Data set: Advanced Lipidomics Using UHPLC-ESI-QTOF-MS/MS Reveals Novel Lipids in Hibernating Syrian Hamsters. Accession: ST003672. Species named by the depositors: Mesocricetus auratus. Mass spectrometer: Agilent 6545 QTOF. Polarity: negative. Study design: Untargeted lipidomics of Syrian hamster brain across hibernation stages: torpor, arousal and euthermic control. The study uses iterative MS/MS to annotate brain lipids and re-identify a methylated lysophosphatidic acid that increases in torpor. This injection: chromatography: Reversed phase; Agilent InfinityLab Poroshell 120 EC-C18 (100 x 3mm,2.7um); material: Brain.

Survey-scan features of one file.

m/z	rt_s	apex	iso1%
507.415	196	1.8e3	31
749.491	196	1.7e3	-
389.245	196	1.3e3	-
347.257	196	1.2e3	-
377.235	196	1.1e3	-
687.541	196	1.1e3	48
403.245	196	9.8e2	-
366.226	196	9.3e2	-
485.248	196	8.9e2	-
831.497	196	8.1e2	58
419.284	196	7.4e2	-
567.249	196	6.4e2	-
594.341	196	5.3e2	-
421.280	196	4.8e2	-
609.261	197	1.7e3	25
701.557	197	1.5e3	53
606.375	197	1.1e3	-
321.240	197	5.5e2	-
818.483	197	5.0e2	-
471.249	197	4.7e2	-
691.262	197	4.3e2	-
527.358	198	1.4e3	34
463.326	198	7.6e2	-
541.374	198	6.0e2	-
455.337	198	5.1e2	-
478.298	198	5.1e2	-
676.381	198	4.9e2	-
476.347	199	5.8e2	-
489.320	199	5.4e2	-
563.333	199	4.7e2	-
606.546	200	3.3e3	55
491.336	200	2.4e3	-
111.004	200	1.4e3	-
577.352	200	5.4e2	-
324.290	201	2.5e3	25
98.940	201	4.9e2	-
360.267	201	4.3e2	-
585.365	202	9.0e2	-
524.431	202	8.5e2	-
433.323	202	8.5e2	-
